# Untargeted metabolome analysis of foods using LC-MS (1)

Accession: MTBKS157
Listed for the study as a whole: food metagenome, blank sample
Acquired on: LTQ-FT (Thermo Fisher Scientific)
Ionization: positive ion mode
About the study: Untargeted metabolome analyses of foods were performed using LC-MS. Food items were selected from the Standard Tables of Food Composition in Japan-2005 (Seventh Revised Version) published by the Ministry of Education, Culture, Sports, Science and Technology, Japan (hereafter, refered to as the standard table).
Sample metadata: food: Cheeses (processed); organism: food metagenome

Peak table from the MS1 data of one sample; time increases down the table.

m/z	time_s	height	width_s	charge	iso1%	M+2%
784.409	2211	1.3e6	12	2	73	-
701.383	2215	1.6e7	16	1	36	8
812.453	2215	5.4e6	20	1	42	11
861.937	2215	1.5e6	12	2	90	-
761.357	2224	1.5e6	21	-	-	-
416.892	2228	5.2e6	16	3	75	-
933.398	2228	4.8e6	28	1	42	14
624.835	2228	4.6e6	16	2	67	-
736.357	2228	4.1e6	16	2	78	-
491.241	2228	3.3e6	16	3	95	-
856.441	2232	6.1e7	20	1	44	12
469.256	2232	4.7e6	19	1	30	-
826.430	2232	1.5e6	20	1	41	-
374.224	2239	2.3e6	14	2	36	-
747.441	2239	1.9e6	14	-	-	-
560.271	2243	1.0e8	23	1	32	6
1119.538	2243	6.4e6	19	1	68	22
731.393	2246	5.4e6	15	2	84	-
341.218	2246	4.3e6	15	2	33	-
681.429	2246	3.8e6	15	1	39	8
603.817	2246	2.1e6	27	2	69	-
487.930	2250	6.3e6	19	3	84	-
668.811	2250	2.3e6	19	2	63	-
621.311	2254	8.4e6	17	2	67	-
414.544	2254	5.7e6	17	3	64	-
456.282	2259	6.4e6	17	1	24	-
510.778	2259	2.9e6	21	2	56	-
759.371	2259	2.7e6	21	1	38	14
628.606	2259	1.5e6	12	2	39	-
998.498	2263	8.1e6	17	1	54	21
1141.575	2267	1.7e6	20	1	62	23
629.328	2271	2.9e6	16	2	63	-
652.402	2271	2.1e6	20	1	39	8
451.253	2271	2.0e6	16	2	41	-
550.309	2275	2.1e7	20	2	57	-
1099.610	2275	5.5e6	20	1	59	20
564.777	2275	3.4e6	16	2	67	-
245.186	2279	7.9e6	23	1	13	-
394.197	2279	2.1e6	23	1	20	-
801.441	2279	1.8e6	15	2	98	-
489.365	2279	1.4e6	19	1	25	-
503.271	2283	4.4e7	19	1	26	5
830.425	2283	1.7e7	19	1	44	17
1005.535	2283	7.0e6	15	1	53	17
391.699	2286	4.0e6	19	2	43	-
782.388	2286	2.3e6	19	1	47	-
626.362	2286	1.7e6	15	1	31	-
958.510	2286	1.4e6	15	-	-	-
583.842	2290	5.4e6	15	2	40	-
583.591	2290	4.0e6	15	2	102	-
777.784	2290	1.9e6	15	3	134	-
467.274	2290	1.7e6	15	-	-	-
643.623	2294	4.7e6	16	2	46	-
643.373	2294	3.1e6	16	2	124	-
515.100	2294	2.7e6	16	-	-	-
515.301	2294	2.0e6	16	-	-	-
857.828	2294	2.0e6	16	3	79	-
599.790	2294	1.8e6	20	2	61	-
514.900	2294	1.5e6	16	-	-	-
772.420	2299	9.4e6	17	1	41	10
449.915	2307	6.9e6	17	3	78	-
465.714	2307	6.6e6	17	2	47	-
674.369	2307	4.9e6	17	2	75	-
716.363	2307	2.8e6	25	-	-	-
735.398	2307	1.9e6	17	1	10	-
978.563	2307	1.5e6	17	1	54	-
735.648	2307	1.5e6	17	-	-	-
930.421	2307	1.4e6	17	1	50	15
690.896	2307	1.3e6	17	-	-	-
575.853	2311	2.6e6	17	2	67	-
582.629	2311	2.6e6	17	3	113	-
588.520	2311	1.8e6	21	-	-	-
659.335	2311	1.5e6	17	1	33	-
588.721	2311	1.5e6	17	-	-	-
563.966	2320	1.6e6	17	3	106	-
520.952	2324	3.7e7	17	3	78	-
780.925	2324	1.3e7	17	2	89	-
521.763	2324	5.6e6	17	1	13	-
568.838	2324	5.3e6	17	2	67	-
869.474	2324	2.8e6	17	1	49	-
456.221	2328	2.5e6	17	2	48	-
764.368	2328	1.3e6	17	1	36	-
726.414	2332	2.0e6	16	2	73	-
708.430	2336	2.1e6	30	1	38	10
684.394	2340	5.8e6	18	1	38	8
854.499	2340	1.4e6	21	1	45	14
626.377	2344	4.8e6	14	2	71	-
417.921	2344	3.0e6	14	3	70	-
1203.629	2344	1.5e6	13	1	59	-
942.033	2344	1.4e6	14	2	106	-
632.313	2347	1.3e8	22	1	32	7
602.315	2347	4.3e7	17	1	30	7
1263.627	2347	6.8e6	17	1	70	24
1233.626	2347	5.8e6	17	1	70	25
932.970	2347	2.0e6	17	2	86	-
917.972	2347	1.4e6	17	2	103	-
545.971	2354	2.6e6	15	3	93	-
879.495	2354	1.9e6	18	1	47	-
818.459	2354	1.4e6	12	2	91	-
274.681	2362	1.9e7	20	2	31	-
548.355	2362	8.2e6	20	1	32	-
633.362	2366	5.1e6	15	1	35	-
698.419	2366	4.0e6	16	1	37	-
507.956	2366	2.5e6	16	3	88	-
689.336	2370	1.6e6	19	-	-	-
502.287	2374	2.4e6	15	-	-	-
859.443	2377	2.4e6	17	1	43	-
975.538	2381	1.9e7	18	1	54	16
728.661	2381	6.9e6	22	2	48	-
728.912	2381	6.2e6	22	-	-	-
583.132	2381	5.9e6	27	1	5	-
583.332	2381	5.6e6	22	-	-	-
582.931	2381	3.9e6	22	1	15	-
583.533	2381	3.8e6	22	-	-	-
728.411	2381	3.7e6	22	1	42	20
970.880	2381	3.4e6	18	3	155	-
659.340	2384	6.9e7	22	1	38	9
488.272	2384	6.4e7	18	1	24	4
359.229	2384	2.1e7	18	1	17	2
846.495	2384	1.4e7	14	1	44	12
568.639	2384	1.3e7	18	3	90	-
852.455	2384	6.8e6	18	2	96	-
717.451	2384	5.4e6	14	1	39	9
1017.563	2384	5.0e6	22	1	55	-
1146.609	2384	3.9e6	18	1	67	24
573.806	2384	2.2e6	22	2	65	-
1096.091	2384	1.5e6	14	2	119	-
813.425	2391	3.5e6	17	2	85	-
689.347	2391	2.8e6	17	2	80	-
663.342	2391	1.9e6	17	2	69	-
733.875	2401	3.6e7	19	2	83	-
377.253	2401	2.1e6	19	2	41	-
570.797	2405	4.2e6	19	2	64	-
791.874	2405	3.8e6	19	2	86	-
643.012	2410	1.0e7	18	3	111	-
964.015	2410	2.4e6	18	2	112	-
665.351	2415	4.0e6	18	1	34	10
718.310	2415	1.7e6	23	1	44	-
604.998	2419	8.8e6	18	3	101	-
554.794	2419	6.4e6	18	2	63	-
650.370	2419	2.8e6	18	-	-	-
906.994	2419	2.0e6	18	1	60	-
814.450	2419	1.5e6	18	1	53	-
877.453	2419	1.4e6	18	-	-	-
1020.428	2424	4.1e6	17	1	53	-
655.679	2424	2.0e6	13	-	-	-
510.719	2424	1.6e6	22	2	53	-
598.341	2424	1.4e6	13	-	-	-
662.398	2432	3.2e7	17	1	36	8
331.702	2432	3.0e7	17	2	35	-
905.483	2436	6.7e7	17	1	49	14
453.246	2436	5.1e7	21	2	53	-
560.788	2436	2.8e7	21	2	68	-
1120.569	2436	5.9e6	17	1	65	-
574.309	2436	3.5e6	17	2	64	-
601.661	2440	7.6e7	17	3	101	-
901.988	2440	2.3e7	17	2	104	-
496.266	2440	1.5e7	17	2	58	-
991.525	2440	5.7e6	17	1	55	-
682.704	2440	2.5e6	17	-	-	-
611.388	2440	2.3e6	21	1	40	-
969.527	2449	6.0e6	17	1	51	-
698.408	2457	1.9e8	20	1	37	8
791.441	2457	5.4e7	20	1	42	11
396.224	2457	5.0e7	20	2	45	-
698.910	2457	1.9e7	16	1	14	-
744.924	2457	6.7e6	16	2	82	-
1395.817	2457	4.8e6	16	1	78	36
1093.627	2457	2.5e6	12	2	132	-
1047.613	2457	2.0e6	16	-	-	-
738.020	2457	1.7e6	29	-	-	-
737.819	2457	1.7e6	20	-	-	-
738.220	2457	1.5e6	20	-	-	-
650.809	2457	1.4e6	25	2	86	-
783.410	2461	1.8e7	16	2	91	-
789.345	2461	2.2e6	20	1	38	-
588.304	2470	9.4e6	17	1	34	7
680.707	2474	1.4e7	17	3	115	-
741.394	2474	4.6e6	34	1	43	11
1020.559	2474	4.0e6	13	2	115	-
682.044	2474	1.4e6	13	-	-	-
715.399	2478	2.9e7	22	1	37	9
684.846	2478	6.6e6	17	2	69	-
747.904	2478	4.0e6	18	2	89	-
660.374	2478	1.8e6	17	2	72	-
1368.692	2478	1.6e6	17	-	-	-
498.938	2483	7.2e6	18	3	94	-
462.272	2483	5.9e6	18	2	56	-
612.990	2483	2.3e6	18	3	104	-
758.411	2483	1.9e6	18	1	45	-
827.434	2483	1.6e6	18	1	45	-
569.975	2487	7.3e7	18	3	98	-
854.461	2487	1.7e7	18	2	104	-
642.692	2487	7.0e6	18	3	121	-
963.536	2487	2.9e6	18	2	103	-
563.972	2487	2.0e6	18	3	92	-
1079.613	2491	5.7e6	30	1	57	21
720.855	2491	3.8e6	18	2	70	-
586.254	2491	1.5e6	18	1	32	-
722.372	2491	1.5e6	18	-	-	-
